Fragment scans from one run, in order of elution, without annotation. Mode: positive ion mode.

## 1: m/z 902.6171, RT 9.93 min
146.981 10
157.115 11
173.077 11
184.072 19
206.891 11
365.101 8
404.281 9
422.112 12
475.982 11
489.218 10
515.368 11
605.540 9
629.592 8
631.918 9
693.820 9
781.540 9
782.573 16
784.571 10
835.652 12
898.699 10
900.696 14
902.618 100

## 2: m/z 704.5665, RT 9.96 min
159.005 8
184.073 100
185.089 8
189.122 7
202.921 7
203.137 8
216.924 7
282.278 11
286.278 7
286.981 9
318.292 8
337.274 8
355.066 7
415.736 7
483.348 9
522.519 7
524.500 18
533.334 8
542.512 10
543.518 14
561.531 7
704.574 8

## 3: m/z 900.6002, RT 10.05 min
162.985 10
213.072 11
294.932 8
297.999 8
314.966 10
379.162 8
461.850 10
525.804 7
555.223 9
576.616 8
628.549 8
694.557 7
694.725 8
721.496 8
764.565 14
774.690 7
780.546 13
782.562 8
784.570 11
857.100 9
898.519 8
900.598 100

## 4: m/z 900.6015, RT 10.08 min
87.047 14
184.076 14
199.128 16
280.232 13
293.109 12
454.061 11
480.545 11
492.901 11
498.801 12
537.506 14
571.472 14
584.236 11
588.549 15
668.404 12
738.546 17
757.562 13
771.507 13
780.128 11
780.542 24
781.552 18
898.579 11
900.597 100

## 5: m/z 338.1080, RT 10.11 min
88.076 34
134.022 34
149.095 32
164.934 51
184.891 42
198.861 30
201.025 28
245.083 45
254.084 28
255.165 32
257.131 42
269.146 36
277.086 39
279.088 34
281.168 35
296.162 39
297.169 29
299.173 28
319.374 42
336.118 27
336.193 100
338.107 59

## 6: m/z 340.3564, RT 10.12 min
47.966 11
88.076 5
98.101 5
116.062 11
116.117 8
125.073 9
148.089 7
163.076 7
186.104 8
196.070 8
199.094 6
216.095 8
229.204 8
230.141 9
253.150 5
266.215 10
284.295 6
293.105 6
296.152 5
320.181 7
328.159 8
340.354 100

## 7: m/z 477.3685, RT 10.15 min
96.970 38
102.103 45
125.069 31
175.945 43
195.984 38
217.919 33
228.119 36
228.235 100
228.281 52
230.841 32
242.288 36
256.189 42
256.262 86
256.297 36
257.263 38
263.957 36
274.897 37
326.329 51
341.203 39
343.119 31
473.868 38
474.383 33

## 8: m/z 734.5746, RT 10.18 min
76.885 12
91.054 13
121.106 16
150.089 14
179.126 13
184.073 100
185.077 33
190.021 14
204.027 14
233.030 19
256.011 14
259.154 14
282.276 25
282.311 12
300.288 26
518.505 13
554.507 27
555.511 18
572.526 28
573.516 13
583.338 13
592.472 13

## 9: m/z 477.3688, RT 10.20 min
116.120 25
130.125 34
135.006 34
144.137 32
147.015 26
158.151 25
162.052 32
203.899 26
214.255 25
218.921 24
228.239 32
233.194 27
256.265 100
273.232 28
284.293 54
288.269 26
309.704 28
327.364 32
338.301 27
348.182 26
474.201 26
474.354 32

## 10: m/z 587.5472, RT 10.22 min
140.914 15
158.889 12
167.053 11
178.029 14
184.886 11
186.900 13
208.888 11
208.917 12
218.920 13
237.932 10
240.854 11
272.975 13
284.806 12
297.989 13
333.187 14
415.233 13
419.342 10
441.293 19
520.589 11
545.364 12
577.657 15
587.542 100

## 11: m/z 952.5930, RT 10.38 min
291.203 8
609.508 11
617.223 9
705.561 9
740.550 8
817.050 13
835.708 8
884.264 9
884.605 100
884.692 11
884.790 8
885.508 8
885.613 67
885.979 12
886.609 29
886.740 19
887.606 8
888.087 10
906.516 10
906.572 21
906.623 29
907.608 13

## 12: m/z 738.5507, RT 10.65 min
164.007 7
164.942 8
184.073 7
202.896 5
203.188 7
205.119 7
229.213 6
255.115 7
280.689 8
286.217 8
289.191 6
310.030 5
323.155 7
366.786 7
389.278 7
403.139 7
421.063 6
424.177 6
475.531 6
559.513 6
681.840 6
738.548 100

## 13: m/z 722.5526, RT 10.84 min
89.062 4
90.978 5
104.007 4
118.092 4
152.009 4
196.867 4
226.952 4
233.169 4
251.130 4
294.939 4
304.270 4
356.897 4
445.855 5
453.235 4
453.336 4
519.276 4
536.267 4
577.528 4
578.546 4
645.396 4
701.379 4
722.552 100

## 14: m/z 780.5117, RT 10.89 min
108.980 6
146.979 5
147.015 5
173.116 4
184.071 23
187.088 6
226.953 5
263.124 7
351.167 5
353.182 4
384.219 4
407.304 5
469.318 5
641.508 6
645.972 6
673.079 5
721.443 5
722.552 100
723.556 42
723.703 7
724.568 10
724.977 5

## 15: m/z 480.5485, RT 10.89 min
88.074 13
95.955 13
107.067 11
114.130 16
116.109 10
167.050 13
184.892 11
194.091 11
228.229 11
243.285 10
256.259 22
256.292 14
283.265 14
299.139 10
310.313 12
337.111 13
394.389 11
411.313 13
464.527 11
465.231 11
478.740 12
480.553 100

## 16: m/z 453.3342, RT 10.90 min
75.040 3
87.099 2
96.912 4
97.104 4
104.008 3
138.901 3
142.818 3
184.891 3
187.036 100
188.040 6
200.196 5
205.047 12
228.065 3
228.229 4
247.092 3
257.260 3
309.330 3
320.050 4
409.445 3
411.209 3
451.261 3
453.328 5

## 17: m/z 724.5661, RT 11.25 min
109.007 18
158.959 15
159.142 13
190.971 15
216.922 18
217.116 15
218.921 14
226.949 42
274.880 15
280.841 16
283.261 18
340.058 16
343.225 15
357.893 14
362.851 13
382.051 14
411.067 15
465.209 14
597.003 13
722.195 15
722.548 55
724.570 100

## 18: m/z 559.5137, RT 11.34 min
91.980 12
117.090 15
133.092 16
147.010 16
158.967 20
160.034 14
162.057 15
163.000 12
177.101 15
206.890 13
216.923 12
233.029 13
254.245 12
298.956 13
338.373 12
351.017 14
362.185 14
365.145 13
391.165 14
403.173 15
515.312 14
559.517 100

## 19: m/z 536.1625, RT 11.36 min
167.055 36
223.068 16
225.044 17
239.092 22
250.246 17
262.248 35
263.254 17
280.259 20
281.056 22
281.291 19
282.279 33
282.323 16
297.088 16
299.060 100
300.064 63
301.055 34
344.971 20
415.033 38
416.033 22
417.032 19
503.105 27
519.134 15

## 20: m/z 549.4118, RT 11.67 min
90.978 81
153.065 60
155.143 59
161.016 67
162.997 100
163.028 68
197.956 63
213.938 68
216.919 96
218.934 54
220.952 66
237.993 55
243.831 56
252.265 54
296.262 55
308.847 54
328.259 53
359.218 54
411.035 70
494.555 69
499.858 63
549.411 54

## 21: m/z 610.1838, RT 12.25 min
137.110 14
149.045 29
167.058 34
182.902 14
239.097 26
240.095 19
241.105 21
245.030 14
266.995 17
282.272 20
284.025 14
285.008 37
299.061 24
300.066 15
346.985 15
355.069 100
356.067 16
356.109 15
373.074 16
400.977 28
418.994 14
420.994 17

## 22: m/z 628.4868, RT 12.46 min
116.997 10
118.069 9
124.089 12
125.002 11
125.075 8
182.889 10
190.016 9
206.893 10
208.887 8
216.920 9
226.949 9
231.031 8
269.244 13
283.258 13
298.023 11
377.809 9
401.005 9
513.109 9
560.506 100
561.434 9
561.504 41
562.509 10

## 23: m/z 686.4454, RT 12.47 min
85.101 13
90.976 13
107.965 13
133.085 15
150.104 13
152.078 13
178.106 12
196.862 14
218.918 16
252.271 13
270.985 12
287.095 13
341.251 11
344.778 11
358.971 13
361.154 13
395.950 11
419.909 15
560.503 100
560.579 11
561.507 43
564.777 11

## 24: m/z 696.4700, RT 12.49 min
124.933 7
162.013 10
190.117 8
191.119 9
216.918 18
226.953 20
244.937 8
288.262 8
311.297 12
329.849 9
337.259 8
437.241 13
470.791 8
494.556 8
511.026 11
554.758 8
560.441 9
560.498 100
561.501 63
561.624 9
562.508 12
562.544 8

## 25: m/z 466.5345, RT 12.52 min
134.998 22
147.003 19
161.049 12
176.074 14
214.258 11
226.100 11
226.956 12
228.230 12
240.093 12
257.071 12
270.325 19
292.065 14
295.158 12
319.097 14
333.006 13
341.203 25
367.166 11
379.162 14
425.283 16
436.478 14
464.053 12
466.538 100

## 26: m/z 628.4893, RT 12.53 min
90.976 4
158.964 4
161.077 4
204.980 4
206.897 4
213.009 4
216.926 6
218.918 4
226.948 4
254.992 4
264.274 6
286.901 4
323.002 4
341.160 4
357.067 4
434.889 4
560.503 100
561.232 4
561.505 42
562.325 5
562.506 12
564.495 4

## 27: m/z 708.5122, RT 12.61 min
173.939 13
216.920 30
218.920 21
236.979 17
279.986 16
298.992 15
313.877 14
323.340 15
336.920 13
369.245 13
495.264 55
534.335 14
551.327 32
552.350 19
607.389 100
608.397 29
609.386 29
633.233 16
640.514 15
663.447 62
664.451 24
687.435 14

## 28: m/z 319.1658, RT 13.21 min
107.063 16
145.114 9
171.048 7
175.089 9
176.087 8
184.887 9
197.079 8
199.097 8
212.101 12
213.113 59
235.095 8
235.119 7
236.105 11
237.113 21
238.112 10
261.108 13
262.154 8
278.134 16
287.116 7
302.141 12
303.137 8
319.166 100

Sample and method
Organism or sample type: Homo sapiens
Acquired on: maXis
Preparation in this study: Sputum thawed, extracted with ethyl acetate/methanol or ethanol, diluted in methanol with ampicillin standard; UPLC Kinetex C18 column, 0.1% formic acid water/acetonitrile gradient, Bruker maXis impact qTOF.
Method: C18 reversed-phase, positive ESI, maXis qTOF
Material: sputum
Title: Cross Sectional CF Sputum Samples
